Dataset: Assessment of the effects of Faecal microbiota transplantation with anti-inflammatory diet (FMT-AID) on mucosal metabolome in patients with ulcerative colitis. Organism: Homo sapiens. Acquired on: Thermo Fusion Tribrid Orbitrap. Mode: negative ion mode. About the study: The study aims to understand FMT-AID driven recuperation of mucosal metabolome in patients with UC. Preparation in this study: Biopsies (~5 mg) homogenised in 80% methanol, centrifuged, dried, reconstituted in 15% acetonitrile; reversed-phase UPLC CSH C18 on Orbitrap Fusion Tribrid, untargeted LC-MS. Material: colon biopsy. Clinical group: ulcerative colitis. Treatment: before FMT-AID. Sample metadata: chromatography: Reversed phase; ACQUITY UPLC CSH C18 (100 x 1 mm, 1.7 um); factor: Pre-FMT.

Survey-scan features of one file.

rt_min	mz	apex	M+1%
6.70	161.082	3.0e4	-
6.70	151.004	2.4e4	-
6.70	450.080	2.2e4	-
6.70	438.567	1.9e4	-
6.70	292.014	1.8e4	-
6.70	287.052	1.7e4	-
6.70	310.974	1.5e4	-
6.70	244.083	1.4e4	-
6.70	336.973	1.3e4	-
6.70	194.343	1.1e4	-
6.70	241.055	1.0e4	-
6.70	216.028	8.8e3	-
6.70	313.975	8.0e3	-
6.70	392.995	7.9e3	-
6.70	282.020	7.6e3	-
6.73	225.060	7.3e4	12
6.73	252.005	6.7e4	10
6.73	188.093	5.5e4	-
6.73	193.038	4.5e4	-
6.73	313.995	2.6e4	-
6.73	473.052	2.1e4	-
6.73	441.092	1.5e4	-
6.73	547.056	1.1e4	-
6.73	437.204	1.1e4	-
6.73	88.012	7.3e3	-
6.76	276.969	4.9e4	-
6.76	181.048	3.7e4	-
6.76	292.044	3.5e4	17
6.76	208.025	3.0e4	-
6.76	333.964	2.4e4	-
6.76	243.071	2.0e4	-
6.76	376.152	1.6e4	-
6.76	328.940	1.2e4	-
6.79	412.085	5.5e4	-
6.79	149.024	2.7e4	-
6.79	306.060	1.9e4	-
6.79	222.041	1.7e4	-
6.79	221.010	1.4e4	-
6.79	326.209	8.4e3	-
6.79	233.103	8.0e3	-
6.82	209.085	3.3e4	-
6.82	531.279	2.9e4	-
6.82	168.002	1.1e4	-
6.82	261.125	1.1e4	-
6.82	652.082	8.2e3	-
6.85	192.030	1.2e5	-
6.85	743.407	2.5e4	-
6.85	345.986	1.7e4	-
6.85	474.943	9.8e3	-
6.85	132.012	7.7e3	-
6.85	321.989	7.0e3	-
6.88	194.075	1.1e5	9
6.88	226.036	3.3e4	-
6.88	194.022	1.9e4	-
6.88	333.998	1.8e4	-
6.88	195.055	1.2e4	-
6.88	509.998	1.1e4	-
6.88	151.027	1.0e4	-
6.88	308.039	1.0e4	-
6.88	457.087	7.7e3	-
6.91	405.094	1.1e5	20
6.91	194.015	8.7e4	11
6.91	240.051	8.6e4	-
6.91	180.067	7.4e4	-
6.91	91.013	4.8e4	-
6.91	90.993	3.7e4	-
6.91	254.067	3.4e4	-
6.91	256.083	3.1e4	-
6.91	419.110	2.0e4	-
6.91	194.035	1.8e4	-
6.91	215.092	1.8e4	-
6.91	341.992	1.5e4	-
6.91	384.034	1.4e4	-
6.91	193.749	1.3e4	-
6.91	258.017	1.2e4	-
6.91	89.033	1.2e4	-
6.91	195.079	1.2e4	-
6.91	437.121	1.0e4	-
6.91	435.105	9.1e3	-
6.91	243.124	8.1e3	-
6.91	205.035	7.4e3	-
6.94	178.051	4.4e4	-
6.94	224.020	2.8e4	-
6.94	259.130	1.5e4	-
6.94	346.057	1.2e4	-
6.94	344.183	1.0e4	-
6.94	194.344	9.4e3	-
6.94	236.930	8.8e3	-
6.94	387.084	8.2e3	-
6.97	194.051	1.2e5	-
6.97	107.037	3.7e4	-
6.97	194.028	1.6e4	-
6.97	314.005	1.1e4	-
6.97	203.093	1.1e4	-
6.97	330.167	1.0e4	-
6.97	262.021	7.2e3	-
7.00	194.077	9.0e4	10
7.00	91.013	4.2e4	-
7.00	193.328	3.3e4	-
7.00	194.065	2.1e4	-
7.00	154.014	1.7e4	-
7.00	294.971	1.6e4	-
7.00	297.967	1.4e4	-
7.00	277.998	1.3e4	-
7.00	291.977	1.1e4	-
7.00	916.094	8.5e3	-
7.00	316.188	7.9e3	-
7.03	194.017	9.8e4	-
7.03	195.043	6.2e4	-
7.03	406.956	3.3e4	-
7.03	652.296	3.0e4	32
7.03	284.016	1.9e4	-
7.03	194.070	1.8e4	-
7.03	292.023	1.4e4	-
7.03	220.062	1.2e4	-
7.03	204.942	9.4e3	-
7.03	108.045	7.9e3	-
7.03	309.034	7.3e3	-
7.06	330.021	1.1e5	-
7.06	263.037	8.5e4	11
7.06	394.162	3.5e4	17
7.06	324.989	3.3e4	-
7.06	194.026	2.2e4	-
7.06	194.057	1.8e4	-
7.06	413.973	1.3e4	-
7.06	193.331	1.1e4	-
7.06	90.997	9.7e3	-
7.06	246.968	9.5e3	-
7.06	361.958	9.5e3	-
7.06	450.582	6.9e3	-
7.09	194.041	1.2e5	-
7.09	173.539	6.0e4	-
7.09	190.051	6.0e4	-
7.09	91.013	4.5e4	-
7.09	479.069	2.9e4	-
7.09	358.199	2.3e4	-
7.09	194.020	2.2e4	-
7.09	363.120	1.7e4	-
7.09	330.204	1.1e4	-
7.09	207.068	7.1e3	-
7.11	615.348	7.7e4	26
7.11	391.991	5.2e4	-
7.11	541.039	1.5e4	-
7.11	241.065	1.5e4	-
7.11	406.136	1.3e4	-
7.11	319.992	1.3e4	-
7.14	194.059	1.3e4	-
7.14	233.007	1.2e4	-
7.14	401.241	1.2e4	-
7.17	459.979	1.6e4	-
7.17	241.120	1.3e4	-
7.17	527.966	1.1e4	-
7.17	363.959	1.0e4	-
7.20	194.017	8.8e4	-
7.20	398.008	3.5e4	-
7.20	173.538	3.3e4	-
7.20	295.971	2.7e4	-
7.20	586.252	2.5e4	-
7.20	331.176	1.8e4	-
7.20	294.975	1.7e4	-
7.20	136.040	1.5e4	-
7.20	421.137	1.5e4	-
7.20	331.024	1.4e4	-
7.20	465.996	1.2e4	-
7.23	373.209	2.2e4	-
7.23	347.980	1.9e4	-
7.23	325.537	1.6e4	-
7.23	353.158	1.4e4	-
7.23	193.014	1.1e4	-
7.23	90.773	1.0e4	-
7.23	91.235	1.0e4	-
7.23	257.103	8.7e3	-
7.23	142.929	7.4e3	-
7.26	194.076	6.8e4	-
7.26	260.096	5.1e4	-
7.26	243.135	9.1e3	-
7.26	536.320	7.5e3	-
7.29	194.051	1.0e5	-
7.29	224.093	3.2e4	-
7.29	194.054	3.0e4	-
7.29	199.059	2.4e4	-
7.29	293.115	2.2e4	-
7.29	239.093	1.5e4	-
7.29	194.060	1.4e4	-
7.29	348.107	1.2e4	-
7.29	89.015	1.1e4	-
7.29	248.078	8.8e3	-
7.29	334.974	7.3e3	-
7.29	156.030	7.0e3	-
7.29	203.087	6.9e3	-
7.32	495.210	5.8e4	19
7.35	194.053	4.5e4	-
7.35	91.013	4.1e4	-
7.35	220.017	2.6e4	-
7.35	195.079	8.0e3	-
7.38	225.113	1.3e5	15
7.38	194.066	1.6e4	-
7.38	194.021	9.8e3	-
7.38	182.082	9.7e3	-
7.38	194.067	7.6e3	-
7.41	91.013	4.2e4	-
7.41	385.093	4.0e4	-
7.41	321.095	3.0e4	-
7.41	203.093	2.3e4	-
7.41	269.103	1.9e4	-
7.41	744.391	1.9e4	-
7.41	175.098	1.3e4	-
7.41	610.219	9.1e3	-
7.41	130.929	8.7e3	-
7.41	85.029	7.0e3	-
7.44	89.033	1.1e4	-
7.44	305.018	8.9e3	-
7.44	385.874	7.7e3	-
7.47	445.213	4.4e4	-
7.47	300.193	2.2e4	-
7.47	172.098	2.2e4	-
7.47	436.173	1.8e4	-
7.47	484.278	1.5e4	-
7.47	253.072	1.4e4	-
7.47	283.083	1.1e4	-
7.47	357.073	1.1e4	-
7.47	159.030	8.1e3	-
7.47	221.082	7.0e3	-
7.50	186.114	1.1e5	-
7.50	192.067	3.2e4	-
7.50	506.190	1.7e4	-
7.50	119.050	1.3e4	-
7.50	357.214	1.2e4	-
7.50	252.052	1.0e4	-
7.53	233.043	1.0e5	11
7.53	401.063	5.8e4	17
7.53	473.226	4.2e4	-
7.53	121.066	3.8e4	-
7.53	295.014	2.0e4	-
7.53	280.938	1.7e4	-
7.53	301.031	1.7e4	-
7.53	275.880	8.1e3	-
7.56	319.096	3.4e4	-
7.56	340.224	2.3e4	-
7.56	209.082	1.9e4	-
7.56	330.204	1.5e4	-
7.56	314.209	1.1e4	-
7.56	325.862	1.0e4	-
7.56	440.977	7.2e3	-
7.59	514.300	2.9e4	-
7.59	525.236	1.5e4	-
7.59	346.115	9.4e3	-
7.59	558.294	9.2e3	-
7.59	113.061	8.1e3	-
7.59	271.930	8.0e3	-
7.59	284.122	7.4e3	-
7.62	247.119	3.1e4	-
7.62	209.046	2.3e4	-
7.62	194.078	1.9e4	-
7.62	125.097	1.2e4	-
7.62	403.104	9.7e3	-
7.62	425.097	9.4e3	-
7.65	194.074	4.3e4	-
7.65	616.332	4.2e4	33
7.65	275.114	1.3e4	-
7.65	527.966	8.4e3	-
7.65	261.135	8.1e3	-
7.65	174.961	7.6e3	-
7.68	227.129	4.8e4	-
7.68	91.013	4.5e4	-
7.68	674.373	4.2e4	-
7.68	199.098	3.7e4	-
7.68	204.067	3.0e4	-
7.68	241.072	1.3e4	-
7.68	612.272	1.2e4	-
7.68	431.230	1.1e4	-
7.68	245.103	9.6e3	-
7.68	147.045	8.0e3	-
7.70	145.087	6.1e4	-
7.70	283.119	5.5e4	-
7.70	700.353	1.7e4	-
7.70	184.098	1.5e4	-
7.70	206.082	1.1e4	-
7.70	283.155	1.1e4	-
7.70	294.971	8.9e3	-
7.73	348.193	2.3e4	-
7.73	247.082	1.8e4	-
7.73	358.199	1.8e4	-
7.73	112.999	1.7e4	-
7.73	711.321	1.0e4	-
7.73	187.942	8.2e3	-
7.76	179.035	1.2e5	10
7.76	323.162	1.7e4	-
7.76	247.022	1.5e4	-
7.76	276.128	1.2e4	-
7.76	372.214	1.1e4	-
7.76	342.240	1.1e4	-
7.76	139.076	7.5e3	-
7.76	245.093	7.3e3	-
7.79	144.045	4.7e4	-
7.79	321.146	4.0e4	-
7.79	91.013	3.7e4	-
7.79	329.103	2.8e4	-
7.79	544.278	1.7e4	-
7.79	254.054	1.5e4	-
7.79	391.199	8.1e3	-
7.79	236.930	7.0e3	-
7.82	724.326	1.1e5	70
7.82	263.051	4.0e4	-
7.82	257.035	3.6e4	-
7.82	111.081	3.2e4	-
7.82	799.937	2.8e4	-
7.82	625.321	2.5e4	-
7.82	325.022	1.8e4	-
7.82	189.077	1.6e4	-
7.82	273.007	1.2e4	-
7.82	612.234	7.8e3	-
7.85	449.204	1.3e5	22
7.85	138.020	6.2e4	-
7.85	364.188	1.3e4	-
7.85	427.256	1.3e4	-
7.85	441.236	9.7e3	-
7.85	196.025	9.6e3	-
7.85	229.145	8.8e3	-
7.85	369.083	8.4e3	-
7.85	194.082	7.4e3	-
7.88	157.087	3.9e4	-
7.88	276.049	3.8e4	-
7.88	345.156	2.2e4	-
7.88	293.039	2.2e4	-
7.88	182.989	1.8e4	-
7.88	270.096	1.5e4	-
7.88	135.045	1.4e4	-
7.88	301.129	1.2e4	-
7.88	397.246	1.2e4	-
7.88	206.046	9.8e3	-
7.88	188.035	9.5e3	-
7.88	192.993	6.9e3	-
7.91	443.288	5.9e4	20
7.91	164.072	2.3e4	-
7.91	488.252	1.6e4	-
7.91	332.208	1.4e4	-
7.91	119.947	1.2e4	-
7.91	299.919	8.5e3	-
7.91	299.924	8.0e3	-
7.91	202.072	7.8e3	-
7.91	289.934	7.6e3	-
7.94	146.966	8.2e4	-
7.94	342.060	4.5e4	-
7.94	238.072	4.1e4	-
7.94	440.889	1.7e4	-
7.94	672.337	1.7e4	-
7.94	253.919	1.0e4	-
7.94	203.093	9.1e3	-
7.94	300.902	9.1e3	-
7.94	396.891	8.6e3	-
7.94	112.972	8.4e3	-
7.94	193.952	8.1e3	-
7.97	274.112	1.2e5	13
7.97	230.956	5.0e4	-
7.97	181.992	4.5e4	-
7.97	248.093	2.4e4	-
7.97	446.906	2.4e4	-
7.97	271.068	2.1e4	-
7.97	155.071	1.4e4	-
7.97	310.130	1.1e4	-
7.97	285.098	1.1e4	-
7.97	254.939	1.1e4	-
7.97	112.988	1.1e4	-
7.97	452.923	1.0e4	-
7.97	376.234	9.5e3	-
7.97	454.267	9.0e3	-
7.97	259.934	8.4e3	-
8.00	315.124	1.1e5	21
8.00	267.044	4.8e4	-
8.00	175.098	2.9e4	-
8.00	256.029	2.1e4	-
8.00	313.108	2.0e4	-
8.00	462.192	1.9e4	-
8.00	294.954	1.4e4	-
8.00	347.125	1.0e4	-
8.00	275.104	9.5e3	-
8.00	159.030	7.7e3	-
8.00	307.987	7.4e3	-
8.00	116.915	7.4e3	-
8.00	174.960	7.0e3	-
8.00	268.955	7.0e3	-
8.03	236.093	1.0e5	13
8.03	515.284	4.6e4	-
8.03	168.030	2.5e4	-
8.03	305.151	2.4e4	-
8.03	194.906	2.3e4	-
8.03	229.108	2.0e4	-
8.03	174.002	1.2e4	-
8.03	333.156	1.1e4	-
8.03	514.893	1.1e4	-
8.03	273.135	1.0e4	-
8.03	349.907	1.0e4	-
8.03	163.025	8.5e3	-
8.03	225.017	7.9e3	-
8.03	99.045	7.3e3	-
8.03	228.996	6.9e3	-
8.06	310.931	9.3e4	-
8.06	227.093	7.4e4	-
8.06	127.076	5.3e4	-
